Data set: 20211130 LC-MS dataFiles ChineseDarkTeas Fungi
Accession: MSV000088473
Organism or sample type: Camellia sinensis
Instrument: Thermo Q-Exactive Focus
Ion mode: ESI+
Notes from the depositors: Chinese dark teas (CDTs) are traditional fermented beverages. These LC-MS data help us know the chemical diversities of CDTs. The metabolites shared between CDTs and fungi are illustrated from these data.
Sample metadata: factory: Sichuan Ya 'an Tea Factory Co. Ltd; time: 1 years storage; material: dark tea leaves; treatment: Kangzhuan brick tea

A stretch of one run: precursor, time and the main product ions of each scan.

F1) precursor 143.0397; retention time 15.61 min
#1 56.9652 / 29.7
#2 60.9580 / 1.1
#3 61.0075 / 6.3
#4 70.0127 / 36.2
#5 78.9978 / 1.1
#6 79.0180 / 100.0
#7 85.0762 / 1.9
#8 88.0233 / 26.5
#9 97.0077 / 2.4
#10 100.1124 / 2.1
#11 102.0341 / 1.7
#12 114.1154 / 5.9
#13 120.0238 / 5.8

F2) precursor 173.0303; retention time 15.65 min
#1 78.9973 / 2.5
#2 80.9927 / 5.3
#3 97.0078 / 7.2
#4 99.0035 / 30.7
#5 100.1122 / 3.4
#6 104.0086 / 6.6
#7 108.9880 / 1.2
#8 122.0195 / 82.4
#9 126.9982 / 2.7
#10 128.1436 / 2.9
#11 132.0038 / 23.8
#12 145.0353 / 3.5
#13 150.0144 / 100.0
#14 173.0304 / 6.3

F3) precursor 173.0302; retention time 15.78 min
#1 60.9868 / 1.0
#2 78.9972 / 1.6
#3 80.9928 / 3.8
#4 97.0079 / 7.5
#5 99.0034 / 28.3
#6 100.1122 / 3.8
#7 104.0088 / 5.1
#8 108.9879 / 1.4
#9 122.0194 / 75.8
#10 126.9982 / 1.8
#11 128.1439 / 2.7
#12 132.0036 / 20.4
#13 145.0355 / 4.6
#14 148.9771 / 1.2
#15 150.0144 / 100.0
#16 173.0310 / 6.7

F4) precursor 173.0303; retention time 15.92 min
#1 80.9929 / 5.7
#2 99.0035 / 29.6
#3 104.0091 / 6.7
#4 110.9914 / 3.8
#5 122.0193 / 72.3
#6 132.0035 / 28.3
#7 150.0145 / 100.0

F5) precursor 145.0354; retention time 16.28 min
#1 60.9579 / 2.5
#2 60.9868 / 2.9
#3 62.9294 / 5.6
#4 72.0091 / 2.3
#5 78.9972 / 7.1
#6 80.9930 / 2.1
#7 81.0146 / 6.0
#8 90.0198 / 3.2
#9 97.0078 / 18.7
#10 99.0034 / 5.8
#11 100.1123 / 5.6
#12 104.0087 / 4.4
#13 121.9663 / 10.1
#14 122.0194 / 100.0
#15 145.0354 / 8.4

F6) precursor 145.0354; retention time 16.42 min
#1 60.9581 / 3.8
#2 60.9868 / 2.3
#3 62.9294 / 6.5
#4 72.0092 / 2.2
#5 78.9973 / 5.3
#6 80.9930 / 2.7
#7 81.0145 / 8.0
#8 90.0200 / 4.7
#9 97.0078 / 19.2
#10 99.0034 / 7.3
#11 100.1123 / 6.2
#12 104.0087 / 5.5
#13 121.9664 / 16.6
#14 122.0195 / 100.0
#15 145.0357 / 8.6

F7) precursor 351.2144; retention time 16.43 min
#1 74.8809 / 5.5
#2 205.2447 / 7.0
#3 259.2042 / 10.9
#4 351.2140 / 100.0

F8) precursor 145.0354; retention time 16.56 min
#1 60.9581 / 3.9
#2 60.9868 / 1.0
#3 62.9294 / 13.1
#4 72.0093 / 3.2
#5 78.9973 / 5.8
#6 80.9930 / 1.4
#7 81.0146 / 9.0
#8 90.0198 / 4.1
#9 97.0078 / 19.3
#10 99.0036 / 7.3
#11 100.1122 / 9.6
#12 103.9556 / 1.1
#13 104.0089 / 3.3
#14 105.0704 / 1.0
#15 117.0701 / 2.6
#16 120.0239 / 1.0
#17 121.9664 / 25.2
#18 122.0195 / 100.0
#19 145.0355 / 10.5

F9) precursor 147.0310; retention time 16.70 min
#1 60.9869 / 2.0
#2 64.9276 / 2.6
#3 78.9972 / 3.7
#4 82.9889 / 1.8
#5 97.0078 / 9.2
#6 99.0037 / 4.4
#7 106.0045 / 2.1
#8 119.0859 / 2.0
#9 122.0189 / 2.6
#10 123.9646 / 5.9
#11 124.0152 / 100.0
#12 142.0257 / 15.2
#13 147.0312 / 10.2

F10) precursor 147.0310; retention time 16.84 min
#1 64.9276 / 5.2
#2 78.9972 / 2.5
#3 82.9886 / 1.6
#4 91.0544 / 2.6
#5 97.0078 / 8.9
#6 99.0033 / 5.1
#7 100.9992 / 1.7
#8 105.0699 / 1.7
#9 106.0047 / 2.8
#10 119.0858 / 2.6
#11 122.0198 / 3.1
#12 123.9647 / 9.6
#13 124.0152 / 100.0
#14 142.0258 / 17.9
#15 147.0311 / 14.2

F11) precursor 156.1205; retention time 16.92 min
#1 59.0315 / 7.2
#2 75.0264 / 4.0
#3 77.0419 / 35.4
#4 87.0628 / 4.0
#5 93.0366 / 4.4
#6 105.0732 / 100.0
#7 128.0891 / 3.7
#8 133.1046 / 35.2
#9 148.9328 / 3.1

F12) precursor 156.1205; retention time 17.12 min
#1 51.0257 / 2.1
#2 54.9980 / 2.5
#3 59.0315 / 12.6
#4 75.0264 / 2.5
#5 77.0418 / 36.7
#6 82.0768 / 2.7
#7 87.0627 / 12.5
#8 93.0370 / 6.7
#9 101.1346 / 3.1
#10 104.9231 / 3.0
#11 105.0733 / 100.0
#12 128.8579 / 2.6
#13 133.1044 / 31.2

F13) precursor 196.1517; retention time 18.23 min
#1 61.0108 / 18.5
#2 62.9900 / 9.4
#3 63.0264 / 2.4
#4 73.0469 / 11.5
#5 75.0264 / 2.9
#6 77.0055 / 2.5
#7 77.0418 / 1.5
#8 79.0212 / 17.4
#9 81.0004 / 5.1
#10 81.0701 / 17.5
#11 89.0417 / 2.7
#12 91.0576 / 100.0
#13 93.0369 / 7.8
#14 95.0161 / 3.7
#15 96.9954 / 2.2
#16 105.0733 / 11.2
#17 107.0525 / 13.2
#18 114.0736 / 9.6
#19 117.0732 / 2.0
#20 130.0689 / 1.5
#21 139.0702 / 1.3
#22 145.1046 / 3.9
#23 155.1245 / 2.9
#24 173.1359 / 68.0
#25 191.1466 / 1.3
#26 196.1522 / 18.8

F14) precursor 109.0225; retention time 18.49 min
#1 67.0546 / 5.4
#2 68.9709 / 3.5
#3 77.0013 / 21.4
#4 81.0699 / 4.2
#5 86.0065 / 100.0
#6 88.9523 / 3.8
#7 95.0118 / 6.7

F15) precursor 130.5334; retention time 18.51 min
#1 68.9935 / 4.0
#2 72.9372 / 3.5
#3 77.9989 / 26.1
#4 87.0042 / 100.0
#5 90.9477 / 2.7
#6 96.0094 / 6.5
#7 108.9584 / 2.1
#8 110.0204 / 1.1
#9 113.9638 / 31.6

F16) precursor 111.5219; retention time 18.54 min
#1 67.9902 / 20.6
#2 74.0776 / 5.1
#3 76.9954 / 6.1
#4 78.9992 / 7.1
#5 88.0044 / 73.2
#6 89.0018 / 60.7
#7 91.0059 / 24.8
#8 97.0098 / 48.0
#9 98.0074 / 35.2
#10 100.0113 / 100.0

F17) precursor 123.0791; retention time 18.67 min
#1 81.0699 / 22.4
#2 82.0527 / 43.5
#3 123.0807 / 100.0

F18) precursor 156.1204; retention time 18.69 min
#1 59.0316 / 9.8
#2 75.0261 / 2.6
#3 77.0418 / 30.8
#4 87.0624 / 2.8
#5 93.0369 / 2.7
#6 105.0732 / 100.0
#7 115.0943 / 2.5
#8 133.1046 / 28.5

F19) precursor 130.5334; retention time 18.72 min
#1 68.9935 / 4.1
#2 72.9372 / 3.4
#3 77.9989 / 24.3
#4 87.0042 / 100.0
#5 90.9479 / 3.0
#6 96.0096 / 6.1
#7 108.9586 / 1.8
#8 110.0202 / 1.3
#9 113.9639 / 34.1

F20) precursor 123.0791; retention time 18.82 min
#1 55.9614 / 2.4
#2 81.0702 / 3.4
#3 82.0527 / 100.0
#4 115.1248 / 2.5
#5 123.0804 / 26.0

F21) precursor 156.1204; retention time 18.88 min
#1 59.0315 / 5.4
#2 61.0108 / 1.0
#3 62.9900 / 3.3
#4 75.0262 / 3.0
#5 77.0419 / 34.5
#6 81.0005 / 2.4
#7 87.0626 / 5.4
#8 93.0368 / 10.6
#9 100.0577 / 3.5
#10 105.0732 / 100.0
#11 115.0943 / 5.7
#12 121.0678 / 2.9
#13 123.0835 / 1.1
#14 128.0892 / 12.6
#15 133.1045 / 25.7
#16 156.1207 / 4.3

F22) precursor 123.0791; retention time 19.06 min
#1 55.9945 / 1.6
#2 66.9277 / 1.9
#3 81.9194 / 1.8
#4 82.0527 / 100.0
#5 123.0806 / 22.1

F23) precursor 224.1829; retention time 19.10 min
#1 56.9427 / 3.7
#2 59.0315 / 24.1
#3 61.0108 / 18.5
#4 72.9373 / 2.3
#5 73.0471 / 16.6
#6 75.0263 / 15.0
#7 77.0419 / 44.8
#8 79.0210 / 14.1
#9 85.9452 / 2.7
#10 89.9286 / 2.3
#11 91.0575 / 37.4
#12 93.0367 / 18.8
#13 96.9377 / 12.5
#14 101.0783 / 4.8
#15 102.9486 / 8.5
#16 113.9638 / 15.8
#17 114.0734 / 2.3
#18 114.9481 / 13.5
#19 119.0888 / 100.0
#20 131.9747 / 3.1
#21 132.9590 / 19.5
#22 137.0991 / 2.5
#23 137.9644 / 4.7
#24 141.9591 / 8.9
#25 142.1048 / 17.6
#26 153.9594 / 3.5
#27 155.9747 / 36.7
#28 156.9828 / 11.5
#29 159.9459 / 2.8
#30 159.9697 / 12.1
#31 174.9933 / 4.2
#32 177.9564 / 21.3
#33 182.9624 / 3.5
#34 200.9724 / 73.3
#35 201.1671 / 58.8
#36 224.1827 / 14.4

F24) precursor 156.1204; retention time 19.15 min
#1 59.0315 / 6.9
#2 62.9899 / 3.9
#3 75.0262 / 3.1
#4 77.0419 / 37.5
#5 81.0006 / 3.7
#6 87.0625 / 6.3
#7 93.0368 / 12.0
#8 98.0476 / 3.7
#9 100.0580 / 3.2
#10 105.0732 / 100.0
#11 115.0946 / 4.3
#12 121.0681 / 2.1
#13 123.0837 / 1.3
#14 128.0892 / 11.6
#15 133.1045 / 29.1
#16 139.0741 / 3.2
#17 156.1217 / 3.8

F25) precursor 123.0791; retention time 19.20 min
#1 81.0702 / 1.8
#2 82.0527 / 100.0
#3 123.0801 / 13.7

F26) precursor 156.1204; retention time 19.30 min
#1 59.0315 / 6.9
#2 61.0108 / 1.2
#3 62.9899 / 4.2
#4 69.0703 / 1.2
#5 75.0263 / 3.6
#6 77.0419 / 35.7
#7 81.0004 / 2.9
#8 87.0624 / 6.0
#9 93.0369 / 12.4
#10 98.0476 / 2.6
#11 100.0577 / 3.2
#12 105.0732 / 100.0
#13 115.0942 / 5.1
#14 121.0679 / 2.7
#15 128.0891 / 11.5
#16 133.1045 / 26.7
#17 139.1122 / 1.1
#18 156.1215 / 4.5

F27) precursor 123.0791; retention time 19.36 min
#1 81.0700 / 2.6
#2 82.0527 / 100.0
#3 123.0796 / 11.2

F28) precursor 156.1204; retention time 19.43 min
#1 59.0315 / 7.4
#2 62.9901 / 5.1
#3 75.0262 / 3.6
#4 77.0419 / 36.7
#5 81.0006 / 4.0
#6 87.0626 / 6.3
#7 93.0368 / 13.9
#8 96.9953 / 1.2
#9 98.0475 / 5.5
#10 100.0579 / 4.2
#11 105.0732 / 100.0
#12 110.0713 / 1.9
#13 115.0941 / 3.8
#14 121.0683 / 1.9
#15 123.0837 / 1.1
#16 128.0892 / 12.2
#17 133.1045 / 28.2
#18 139.0740 / 3.9
#19 156.1218 / 4.2

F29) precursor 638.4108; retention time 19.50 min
#1 162.9912 / 4.6
#2 202.1975 / 4.9
#3 219.0863 / 3.9
#4 238.0312 / 4.1
#5 473.9132 / 5.0
#6 495.1829 / 4.8
#7 499.0271 / 4.1
#8 582.2457 / 21.1
#9 638.4109 / 100.0

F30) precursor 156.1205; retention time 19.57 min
#1 59.0315 / 7.8
#2 61.0109 / 1.1
#3 62.9899 / 4.7
#4 75.0261 / 3.8
#5 77.0419 / 41.1
#6 81.0006 / 4.0
#7 87.0625 / 5.6
#8 93.0368 / 14.3
#9 98.0476 / 7.7
#10 100.0579 / 3.4
#11 105.0732 / 100.0
#12 110.0715 / 3.3
#13 114.0666 / 1.1
#14 115.0942 / 5.2
#15 121.0680 / 1.3
#16 123.0839 / 2.2
#17 128.0892 / 12.8
#18 133.1046 / 25.4
#19 139.0740 / 4.1
#20 156.1218 / 4.7
